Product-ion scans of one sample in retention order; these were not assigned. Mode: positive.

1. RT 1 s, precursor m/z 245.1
120.0[933]; 171.1[65]; 181.0[145]; 184.9[88]; 197.1[48]; 198.2[48]; 198.9[120]; 200.1[73]; 201.1[54]; 213.0[182]; 217.0[999]; 226.1[69]; 227.1[364]; 228.0[72]

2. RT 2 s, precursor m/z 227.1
69.9[132]; 98.0[44]; 116.0[57]; 118.0[68]; 154.1[52]; 155.0[49]; 181.0[379]; 183.0[999]; 196.9[157]; 199.1[51]; 200.2[79]; 201.1[220]; 210.9[830]; 212.0[281]

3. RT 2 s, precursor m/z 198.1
69.8[124]; 71.9[225]; 110.0[94]; 123.9[97]; 141.0[186]; 151.9[169]; 153.0[57]; 166.1[125]; 169.0[999]; 170.0[216]; 179.2[135]; 180.0[457]; 181.1[110]; 198.1[63]

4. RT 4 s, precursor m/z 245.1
119.9[909]; 170.9[70]; 181.1[201]; 185.0[95]; 197.2[63]; 199.0[145]; 200.2[71]; 201.0[43]; 209.0[44]; 213.0[204]; 217.0[999]; 226.1[74]; 227.0[335]; 228.1[154]

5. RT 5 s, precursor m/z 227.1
69.9[93]; 97.9[54]; 116.0[46]; 117.9[68]; 136.6[43]; 169.0[61]; 181.2[290]; 183.1[999]; 187.1[44]; 197.1[179]; 200.2[89]; 201.1[189]; 211.0[771]; 212.0[250]

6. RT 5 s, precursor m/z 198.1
70.0[133]; 72.0[192]; 109.9[97]; 124.0[110]; 140.9[213]; 152.0[181]; 156.0[68]; 165.9[191]; 169.0[999]; 170.1[270]; 179.1[122]; 180.0[564]; 181.1[143]; 198.1[55]

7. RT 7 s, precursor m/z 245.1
119.9[999]; 130.8[57]; 170.8[62]; 181.0[182]; 185.0[74]; 198.9[144]; 200.1[48]; 203.0[42]; 213.0[139]; 216.2[84]; 217.2[730]; 226.4[63]; 227.1[336]; 228.1[112]

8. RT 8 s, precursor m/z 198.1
69.9[130]; 72.0[217]; 109.9[112]; 123.9[116]; 141.1[162]; 152.0[182]; 153.1[62]; 165.9[95]; 169.0[999]; 170.1[215]; 179.3[126]; 180.0[428]; 181.0[147]; 198.1[61]

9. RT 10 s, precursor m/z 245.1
119.9[999]; 171.0[94]; 181.0[143]; 185.0[86]; 197.0[61]; 198.0[62]; 199.1[111]; 203.1[62]; 213.1[156]; 216.4[118]; 217.1[726]; 226.0[129]; 227.0[342]; 228.1[99]

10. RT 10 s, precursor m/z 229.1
69.9[147]; 98.0[63]; 117.8[54]; 154.0[97]; 155.0[65]; 169.1[55]; 181.0[243]; 183.0[999]; 183.9[67]; 197.1[203]; 200.2[71]; 201.0[200]; 211.0[910]; 212.0[310]

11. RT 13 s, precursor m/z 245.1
119.9[999]; 171.0[101]; 181.1[236]; 184.3[46]; 184.9[93]; 197.1[46]; 199.1[134]; 200.1[53]; 201.1[51]; 213.1[173]; 217.1[798]; 226.2[104]; 227.0[420]; 228.1[59]

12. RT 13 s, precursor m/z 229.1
69.8[150]; 97.9[79]; 116.0[57]; 118.0[98]; 154.2[65]; 155.0[56]; 181.1[308]; 183.1[999]; 187.1[51]; 197.0[203]; 200.1[78]; 201.2[232]; 211.0[889]; 212.0[276]

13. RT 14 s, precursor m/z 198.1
69.9[136]; 71.9[179]; 110.0[79]; 124.0[87]; 141.0[172]; 152.0[143]; 156.0[50]; 165.9[131]; 169.0[999]; 170.1[210]; 179.0[116]; 180.0[459]; 181.1[132]; 198.1[68]

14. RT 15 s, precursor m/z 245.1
111.9[38]; 119.9[944]; 170.9[109]; 181.0[176]; 185.0[117]; 198.2[64]; 199.1[164]; 200.1[75]; 201.2[63]; 203.0[38]; 212.8[234]; 217.0[999]; 226.9[470]; 228.1[152]

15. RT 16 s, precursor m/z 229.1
69.9[92]; 83.9[53]; 117.9[87]; 154.1[44]; 169.0[43]; 181.0[297]; 183.0[999]; 184.9[53]; 187.1[46]; 197.0[208]; 200.2[71]; 201.1[156]; 210.9[748]; 212.1[325]

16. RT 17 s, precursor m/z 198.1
69.9[138]; 72.0[189]; 110.0[80]; 124.0[106]; 141.0[211]; 152.0[172]; 153.0[53]; 166.0[120]; 169.0[999]; 170.1[205]; 179.0[84]; 180.0[428]; 180.9[126]; 198.0[56]

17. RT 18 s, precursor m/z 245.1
120.0[999]; 171.1[100]; 181.1[222]; 184.9[69]; 189.0[63]; 197.2[60]; 199.0[200]; 200.0[59]; 201.0[57]; 213.1[191]; 216.2[72]; 217.1[890]; 226.9[433]; 227.9[160]

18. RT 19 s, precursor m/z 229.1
69.9[162]; 98.0[62]; 118.1[88]; 154.0[62]; 155.1[59]; 181.1[381]; 182.9[999]; 187.1[63]; 197.1[182]; 198.9[60]; 200.2[76]; 201.1[245]; 211.0[934]; 212.1[326]

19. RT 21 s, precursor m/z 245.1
119.9[999]; 170.9[63]; 181.0[204]; 184.8[87]; 198.9[228]; 199.9[54]; 201.0[51]; 212.9[186]; 214.9[52]; 216.1[101]; 217.1[801]; 226.0[123]; 227.1[404]; 228.1[91]

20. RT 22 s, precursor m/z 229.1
69.8[105]; 83.9[63]; 98.0[81]; 117.9[70]; 154.1[85]; 154.9[68]; 181.1[354]; 183.0[999]; 187.1[89]; 197.0[224]; 200.2[84]; 201.1[213]; 211.0[896]; 212.1[292]

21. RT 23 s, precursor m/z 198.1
69.8[128]; 72.0[193]; 110.1[61]; 124.0[114]; 141.1[182]; 152.0[203]; 153.1[62]; 156.0[68]; 165.9[143]; 169.0[999]; 170.0[185]; 179.2[149]; 180.0[462]; 181.0[118]

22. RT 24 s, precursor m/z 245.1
112.8[62]; 119.9[999]; 171.0[91]; 181.1[175]; 185.0[70]; 199.0[101]; 200.1[95]; 201.0[68]; 213.0[187]; 214.9[54]; 217.2[691]; 226.1[110]; 227.1[349]; 228.2[91]

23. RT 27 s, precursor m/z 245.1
120.0[999]; 171.0[117]; 181.1[215]; 192.0[71]; 198.1[86]; 199.1[176]; 200.2[71]; 212.4[65]; 213.1[161]; 216.1[77]; 217.1[876]; 226.3[116]; 227.0[304]; 228.1[171]

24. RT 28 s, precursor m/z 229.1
69.8[128]; 97.9[53]; 118.0[53]; 144.0[46]; 154.2[80]; 154.9[65]; 169.0[50]; 181.1[292]; 183.1[999]; 197.0[288]; 200.1[72]; 201.1[149]; 211.0[829]; 212.1[314]

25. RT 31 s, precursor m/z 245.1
120.0[999]; 131.9[55]; 171.0[150]; 181.0[158]; 189.2[80]; 198.4[51]; 199.0[85]; 200.0[100]; 211.9[47]; 213.0[120]; 217.0[849]; 226.1[129]; 227.1[411]; 228.0[106]

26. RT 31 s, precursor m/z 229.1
69.8[194]; 150.8[61]; 155.0[87]; 181.0[351]; 183.0[999]; 184.0[74]; 185.0[70]; 186.0[61]; 187.1[66]; 190.9[73]; 196.8[152]; 201.2[209]; 211.1[733]; 212.1[231]

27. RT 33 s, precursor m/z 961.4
592.2[226]; 610.2[146]; 693.2[435]; 711.2[999]; 721.2[166]; 755.3[105]; 762.2[88]; 780.2[87]; 794.2[106]; 798.4[236]; 812.2[116]; 830.2[124]; 925.2[553]; 943.2[602]

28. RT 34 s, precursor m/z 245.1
120.0[999]; 125.0[108]; 170.9[474]; 181.0[150]; 182.8[85]; 184.1[103]; 185.0[94]; 199.0[218]; 199.9[96]; 213.1[277]; 217.0[850]; 226.4[248]; 227.1[557]; 228.1[118]

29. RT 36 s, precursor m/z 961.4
562.3[95]; 592.3[142]; 610.2[127]; 649.0[111]; 693.3[376]; 711.2[999]; 721.1[173]; 762.3[99]; 794.3[107]; 798.3[261]; 812.2[131]; 830.3[127]; 925.3[608]; 943.3[570]

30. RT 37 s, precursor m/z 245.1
120.0[999]; 124.9[72]; 171.1[322]; 181.1[232]; 185.1[69]; 191.0[76]; 199.0[327]; 200.1[93]; 212.9[362]; 215.0[57]; 217.1[943]; 226.0[102]; 227.1[623]; 228.2[154]

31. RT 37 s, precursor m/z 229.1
69.9[185]; 155.0[133]; 169.0[126]; 181.0[341]; 182.3[101]; 182.9[999]; 184.0[78]; 185.0[90]; 191.1[218]; 197.0[295]; 198.9[80]; 201.0[201]; 211.0[819]; 212.0[208]

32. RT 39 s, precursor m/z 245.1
120.0[999]; 129.1[54]; 171.1[94]; 181.1[218]; 185.1[67]; 196.8[59]; 199.0[154]; 199.9[111]; 213.0[230]; 216.1[63]; 217.1[875]; 226.9[515]; 228.1[126]; 236.2[47]

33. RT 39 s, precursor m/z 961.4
610.4[325]; 649.3[244]; 660.2[246]; 676.2[230]; 693.3[475]; 711.2[944]; 721.2[352]; 798.2[557]; 839.3[309]; 848.5[516]; 868.2[282]; 924.7[378]; 925.4[826]; 943.2[999]

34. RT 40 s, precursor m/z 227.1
69.8[96]; 98.0[56]; 117.9[74]; 168.9[59]; 181.1[307]; 183.0[999]; 191.2[111]; 197.1[184]; 199.0[45]; 200.2[56]; 201.1[181]; 210.4[56]; 211.0[668]; 212.0[199]

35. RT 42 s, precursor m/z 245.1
119.9[999]; 170.9[93]; 181.0[129]; 185.1[121]; 199.0[217]; 200.0[79]; 201.1[77]; 212.4[100]; 213.1[146]; 216.1[52]; 217.2[949]; 226.2[106]; 227.0[397]; 228.1[114]

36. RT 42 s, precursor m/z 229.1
69.9[132]; 98.0[77]; 118.0[79]; 169.0[62]; 181.1[275]; 183.0[999]; 183.9[51]; 185.0[71]; 197.0[138]; 200.1[117]; 201.1[203]; 210.2[64]; 211.0[890]; 212.1[323]

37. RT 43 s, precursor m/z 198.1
70.0[112]; 71.8[232]; 109.9[77]; 124.0[124]; 134.0[48]; 141.0[184]; 152.0[200]; 153.1[48]; 166.0[123]; 169.0[999]; 170.0[219]; 179.0[117]; 180.0[402]; 181.0[120]

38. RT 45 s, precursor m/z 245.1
120.0[999]; 139.2[41]; 171.1[120]; 181.1[167]; 184.9[109]; 199.0[120]; 200.0[83]; 201.0[39]; 213.1[182]; 214.9[75]; 217.0[943]; 226.1[86]; 227.0[323]; 228.1[111]

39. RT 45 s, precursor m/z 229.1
69.9[78]; 98.0[79]; 118.0[61]; 136.9[60]; 169.1[54]; 181.1[353]; 183.0[999]; 184.1[49]; 197.0[177]; 199.0[57]; 200.4[98]; 201.2[202]; 211.0[808]; 212.1[248]

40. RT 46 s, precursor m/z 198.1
69.9[114]; 71.9[183]; 110.0[70]; 123.9[102]; 140.9[188]; 152.0[171]; 153.1[64]; 166.0[118]; 169.1[999]; 170.1[163]; 179.3[156]; 180.1[375]; 181.0[112]; 198.1[44]

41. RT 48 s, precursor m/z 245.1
119.9[999]; 144.1[69]; 170.9[105]; 181.1[259]; 185.0[137]; 199.0[220]; 200.0[107]; 201.1[92]; 213.0[233]; 215.1[70]; 216.1[68]; 217.1[933]; 227.0[471]; 228.1[90]

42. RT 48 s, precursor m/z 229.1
69.9[118]; 98.0[71]; 118.0[71]; 136.8[52]; 155.1[46]; 169.0[63]; 181.1[272]; 183.0[999]; 197.0[162]; 200.1[94]; 201.1[223]; 210.4[61]; 211.0[736]; 212.1[252]

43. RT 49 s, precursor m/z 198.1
70.0[116]; 71.9[213]; 110.0[101]; 124.0[76]; 141.0[185]; 152.0[179]; 153.1[66]; 165.9[119]; 169.1[999]; 170.0[244]; 179.0[103]; 180.1[461]; 181.1[114]; 198.2[60]

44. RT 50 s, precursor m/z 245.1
120.0[999]; 171.1[92]; 181.1[201]; 185.0[80]; 197.0[52]; 199.1[120]; 200.1[52]; 203.1[64]; 212.9[193]; 216.4[77]; 217.1[672]; 226.1[52]; 227.1[408]; 228.1[67]

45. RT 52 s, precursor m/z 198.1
69.9[140]; 71.9[170]; 109.9[77]; 124.0[107]; 141.0[163]; 152.0[168]; 153.0[76]; 155.9[53]; 165.9[104]; 169.0[999]; 170.1[223]; 179.1[119]; 180.0[447]; 181.0[144]

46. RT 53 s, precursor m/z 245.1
113.0[58]; 119.9[999]; 171.1[70]; 181.1[196]; 185.0[92]; 188.8[42]; 199.1[138]; 200.0[78]; 201.0[61]; 213.0[156]; 217.0[835]; 226.4[127]; 227.1[278]; 228.1[138]

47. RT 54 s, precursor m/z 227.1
69.9[140]; 98.0[50]; 117.9[82]; 154.0[66]; 155.0[46]; 181.1[276]; 182.9[999]; 185.0[64]; 197.0[184]; 199.0[53]; 200.1[69]; 201.1[174]; 210.9[885]; 212.0[321]

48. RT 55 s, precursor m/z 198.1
69.8[117]; 71.9[176]; 110.0[80]; 124.0[95]; 141.0[178]; 152.0[148]; 154.0[50]; 165.9[143]; 169.0[999]; 170.1[194]; 179.0[84]; 180.0[405]; 181.1[129]; 198.1[46]

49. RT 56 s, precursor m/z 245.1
119.9[999]; 171.1[96]; 180.9[200]; 185.0[67]; 198.3[88]; 199.0[120]; 200.1[86]; 203.1[67]; 213.0[167]; 216.2[87]; 217.1[838]; 226.2[93]; 227.1[311]; 228.1[82]

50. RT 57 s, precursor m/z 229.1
70.0[107]; 97.9[89]; 116.0[59]; 118.1[64]; 154.9[72]; 181.0[329]; 183.0[999]; 184.9[60]; 187.2[79]; 197.1[214]; 200.2[59]; 201.0[264]; 211.0[886]; 212.0[304]

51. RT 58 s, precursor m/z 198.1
69.8[124]; 71.9[210]; 109.9[109]; 124.0[120]; 133.9[56]; 141.0[181]; 152.1[144]; 153.0[58]; 165.9[144]; 169.0[999]; 170.1[210]; 179.1[127]; 180.1[483]; 181.1[130]

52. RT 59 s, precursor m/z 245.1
112.8[70]; 119.9[999]; 171.1[95]; 181.2[253]; 184.0[49]; 185.1[137]; 199.1[95]; 200.0[55]; 201.0[83]; 213.0[139]; 215.2[78]; 217.0[920]; 226.9[377]; 228.0[135]

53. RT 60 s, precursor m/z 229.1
69.9[90]; 98.0[60]; 117.9[81]; 154.2[58]; 168.9[79]; 181.1[356]; 182.5[168]; 183.1[920]; 185.0[86]; 197.1[158]; 199.0[59]; 201.1[283]; 210.9[999]; 212.1[357]

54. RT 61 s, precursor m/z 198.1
69.9[123]; 71.8[213]; 110.0[60]; 124.0[105]; 141.0[199]; 152.0[169]; 156.0[57]; 165.9[156]; 169.0[999]; 170.1[223]; 179.0[88]; 180.0[546]; 181.1[125]; 198.1[49]

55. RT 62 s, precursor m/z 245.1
120.0[979]; 171.1[114]; 181.2[113]; 185.0[84]; 199.1[135]; 200.1[91]; 209.0[52]; 213.1[174]; 214.9[50]; 217.1[999]; 226.1[102]; 227.1[333]; 228.1[130]; 230.0[45]

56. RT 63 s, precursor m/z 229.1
69.9[117]; 98.0[51]; 118.0[80]; 154.0[49]; 154.9[78]; 181.1[329]; 183.0[999]; 184.0[68]; 185.0[52]; 197.0[229]; 200.2[98]; 201.0[188]; 211.0[864]; 212.1[301]

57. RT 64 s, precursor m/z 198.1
69.9[125]; 71.9[182]; 109.9[82]; 124.0[106]; 134.1[50]; 141.0[208]; 152.0[179]; 166.0[143]; 169.0[999]; 170.2[197]; 179.0[112]; 180.0[482]; 181.1[107]; 198.1[55]

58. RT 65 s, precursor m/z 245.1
119.9[999]; 171.1[77]; 181.0[218]; 185.0[89]; 199.0[104]; 200.0[77]; 201.0[74]; 203.0[50]; 212.9[273]; 216.2[91]; 217.0[920]; 226.0[68]; 227.0[383]; 228.0[120]

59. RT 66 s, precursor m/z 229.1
69.9[128]; 98.0[50]; 116.0[44]; 118.0[93]; 155.0[69]; 169.0[56]; 181.0[363]; 182.9[999]; 197.1[161]; 199.1[44]; 200.2[104]; 201.1[169]; 211.0[770]; 211.9[250]

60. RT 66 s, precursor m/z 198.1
69.9[122]; 72.0[186]; 110.1[97]; 124.0[98]; 141.0[177]; 152.0[173]; 153.0[59]; 156.0[47]; 165.9[136]; 169.0[999]; 170.1[243]; 179.0[105]; 179.9[455]; 181.0[146]

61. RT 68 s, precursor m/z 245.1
120.0[999]; 170.8[81]; 181.1[165]; 185.0[63]; 197.0[60]; 198.2[53]; 199.0[154]; 200.1[60]; 203.1[45]; 213.0[150]; 217.0[953]; 226.0[62]; 227.1[321]; 228.1[105]

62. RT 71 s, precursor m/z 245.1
120.0[999]; 171.0[47]; 181.2[151]; 185.0[105]; 196.9[53]; 198.0[63]; 199.1[149]; 200.0[48]; 213.2[133]; 216.1[80]; 217.0[895]; 226.3[110]; 227.0[410]; 228.1[107]

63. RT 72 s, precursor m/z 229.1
69.9[164]; 116.0[65]; 118.0[77]; 155.0[69]; 168.9[84]; 181.0[338]; 183.0[999]; 185.0[117]; 187.0[68]; 197.0[181]; 201.0[140]; 210.4[125]; 211.0[790]; 212.1[348]

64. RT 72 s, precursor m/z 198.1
69.9[119]; 71.9[175]; 109.9[74]; 123.9[110]; 140.9[191]; 152.0[162]; 165.1[49]; 165.9[116]; 169.0[999]; 170.1[222]; 179.1[74]; 180.0[470]; 181.0[152]; 198.2[66]

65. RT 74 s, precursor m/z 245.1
120.0[999]; 130.7[63]; 152.8[60]; 181.0[149]; 185.0[86]; 199.0[114]; 200.2[64]; 203.0[80]; 212.3[82]; 213.1[193]; 217.1[927]; 226.1[58]; 227.1[299]; 228.0[84]

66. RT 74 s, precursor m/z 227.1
69.9[126]; 98.1[77]; 116.0[67]; 117.9[83]; 155.2[51]; 169.0[81]; 181.0[328]; 183.0[999]; 197.1[180]; 199.1[48]; 200.2[58]; 201.1[150]; 210.9[822]; 212.0[318]

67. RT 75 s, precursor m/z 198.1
69.9[134]; 71.8[182]; 110.0[82]; 124.0[79]; 140.9[178]; 151.9[151]; 156.1[53]; 166.0[137]; 169.0[999]; 170.0[219]; 179.0[111]; 180.0[438]; 181.0[127]; 198.2[43]

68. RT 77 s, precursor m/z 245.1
120.0[999]; 171.0[52]; 181.1[195]; 183.0[39]; 185.0[90]; 197.1[50]; 198.3[54]; 199.0[159]; 199.9[75]; 213.0[199]; 216.6[175]; 217.2[761]; 226.9[424]; 228.1[115]

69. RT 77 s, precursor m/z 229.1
69.9[87]; 97.9[63]; 116.1[86]; 154.1[94]; 156.2[55]; 169.0[53]; 181.0[324]; 183.0[999]; 184.2[50]; 196.9[172]; 199.0[57]; 201.2[192]; 211.0[943]; 212.1[342]

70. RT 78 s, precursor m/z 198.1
69.9[121]; 71.9[191]; 109.9[98]; 124.1[94]; 134.0[53]; 141.1[177]; 152.0[174]; 153.0[53]; 166.0[135]; 168.9[999]; 170.0[233]; 179.0[107]; 179.9[552]; 181.0[160]

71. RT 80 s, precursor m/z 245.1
119.9[999]; 170.9[87]; 181.0[150]; 184.8[94]; 197.0[65]; 199.0[111]; 200.0[72]; 201.1[64]; 213.0[159]; 216.1[61]; 217.2[853]; 226.3[77]; 227.1[275]; 228.0[114]

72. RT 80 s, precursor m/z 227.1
69.8[119]; 98.0[50]; 115.9[40]; 118.0[80]; 154.9[51]; 169.0[76]; 173.0[39]; 181.1[324]; 183.0[999]; 197.1[125]; 200.1[48]; 201.0[149]; 211.0[799]; 212.0[224]

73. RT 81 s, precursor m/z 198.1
69.9[138]; 72.0[155]; 109.9[90]; 124.1[81]; 141.0[188]; 152.0[150]; 153.0[54]; 165.9[111]; 169.0[999]; 170.1[210]; 179.2[147]; 180.0[389]; 181.0[148]; 198.2[73]

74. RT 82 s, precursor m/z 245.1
119.9[999]; 171.1[73]; 181.0[188]; 184.9[62]; 189.0[46]; 197.0[59]; 199.2[126]; 200.0[93]; 213.1[158]; 216.1[88]; 217.1[819]; 226.1[94]; 227.1[331]; 228.2[123]

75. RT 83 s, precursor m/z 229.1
69.9[95]; 98.0[45]; 118.0[64]; 155.0[59]; 181.0[298]; 183.0[999]; 184.0[48]; 197.0[153]; 198.9[46]; 200.1[56]; 201.1[176]; 210.0[56]; 211.0[794]; 212.1[260]

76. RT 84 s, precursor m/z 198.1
69.9[121]; 71.9[180]; 110.1[77]; 123.9[121]; 141.0[162]; 151.9[200]; 153.1[65]; 156.0[50]; 165.9[113]; 169.0[999]; 170.1[256]; 179.3[146]; 180.1[450]; 181.1[138]

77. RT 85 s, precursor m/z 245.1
120.0[973]; 144.1[41]; 171.0[68]; 181.1[153]; 185.0[72]; 198.9[139]; 200.0[70]; 202.0[45]; 211.9[39]; 213.1[213]; 217.1[999]; 226.1[84]; 227.0[396]; 228.0[102]

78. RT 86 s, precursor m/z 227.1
70.0[110]; 98.0[64]; 116.0[75]; 118.0[72]; 155.0[63]; 158.1[49]; 169.0[70]; 181.0[332]; 183.0[999]; 197.0[225]; 199.0[64]; 201.1[260]; 210.9[953]; 212.1[305]

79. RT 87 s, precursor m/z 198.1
70.0[125]; 71.9[199]; 110.0[86]; 124.0[104]; 133.9[49]; 141.0[196]; 152.0[182]; 153.0[69]; 166.0[127]; 169.0[999]; 170.1[216]; 179.0[97]; 180.0[511]; 181.1[126]

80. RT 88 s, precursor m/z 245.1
119.9[999]; 171.1[64]; 181.0[128]; 185.0[96]; 197.0[61]; 199.0[66]; 200.0[90]; 203.0[57]; 213.1[136]; 216.3[89]; 217.1[702]; 226.0[76]; 227.0[309]; 228.1[77]

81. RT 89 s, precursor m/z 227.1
69.9[134]; 98.0[63]; 118.0[76]; 155.0[56]; 169.1[58]; 181.1[253]; 183.0[999]; 185.0[63]; 197.0[175]; 199.1[63]; 200.0[56]; 201.1[201]; 211.0[817]; 212.1[229]

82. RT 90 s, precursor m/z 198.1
69.9[128]; 72.0[197]; 110.0[81]; 123.9[116]; 141.0[172]; 152.0[144]; 153.0[59]; 166.0[133]; 169.0[999]; 170.1[221]; 179.1[109]; 180.0[438]; 181.0[140]; 198.0[54]

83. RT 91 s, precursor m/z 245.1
120.0[999]; 171.0[127]; 181.1[163]; 185.1[72]; 197.1[83]; 199.0[145]; 200.1[86]; 212.4[55]; 213.1[184]; 215.1[52]; 217.1[887]; 226.1[62]; 227.0[333]; 228.2[106]

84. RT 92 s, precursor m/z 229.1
70.0[78]; 115.9[63]; 117.9[63]; 151.0[51]; 169.0[70]; 181.1[391]; 182.9[999]; 185.0[59]; 196.9[205]; 200.2[57]; 201.1[198]; 210.4[114]; 211.1[895]; 212.1[272]

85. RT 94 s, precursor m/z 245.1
120.0[999]; 131.2[58]; 171.0[108]; 181.0[202]; 182.8[68]; 185.1[68]; 199.0[166]; 200.2[66]; 203.0[53]; 212.9[276]; 215.1[59]; 217.0[875]; 227.0[400]; 228.0[151]

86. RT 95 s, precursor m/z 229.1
69.9[97]; 97.9[65]; 118.0[81]; 155.0[61]; 181.1[266]; 183.0[999]; 185.0[67]; 187.1[77]; 196.9[238]; 198.9[63]; 200.2[77]; 201.2[224]; 210.9[962]; 212.1[272]

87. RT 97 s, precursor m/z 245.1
119.9[969]; 171.0[132]; 181.1[198]; 185.1[86]; 197.0[64]; 199.1[116]; 200.1[70]; 203.1[52]; 213.1[212]; 215.0[64]; 217.1[999]; 226.0[66]; 227.0[414]; 228.1[150]

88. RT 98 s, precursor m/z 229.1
70.0[131]; 98.0[82]; 115.9[67]; 117.9[91]; 153.9[52]; 154.9[79]; 181.0[270]; 183.1[999]; 187.1[56]; 197.1[166]; 200.2[85]; 201.1[199]; 211.0[884]; 212.0[226]

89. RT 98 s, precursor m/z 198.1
69.8[135]; 71.8[171]; 110.0[102]; 124.1[109]; 134.0[53]; 141.0[137]; 151.9[184]; 153.0[65]; 166.0[119]; 169.0[999]; 169.9[221]; 179.0[91]; 180.0[437]; 181.0[165]

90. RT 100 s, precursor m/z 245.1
120.0[999]; 170.9[170]; 181.0[157]; 185.0[81]; 196.8[77]; 199.1[172]; 200.1[103]; 201.0[72]; 213.0[275]; 216.3[86]; 217.2[964]; 226.1[88]; 227.0[476]; 228.0[206]

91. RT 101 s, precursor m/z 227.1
69.9[89]; 98.0[52]; 117.8[47]; 154.0[63]; 181.1[273]; 183.1[999]; 184.1[48]; 187.1[58]; 197.0[163]; 198.9[60]; 200.1[137]; 201.0[164]; 210.9[977]; 212.0[314]

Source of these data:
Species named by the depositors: Staphylococcus aureus
MS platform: LTQ Orbitrap XL
Preparation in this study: Staphylococcus aureus culture extracts analysed by UPLC-MS on an LTQ Orbitrap XL.
Dataset: Targeted and Untargeted Analysis of Secondary Metabolites to Monitor Growth and Quorum Sensing Inhibition for Methicillin-resistant Staphylococcus aureus (MRSA)
Accession: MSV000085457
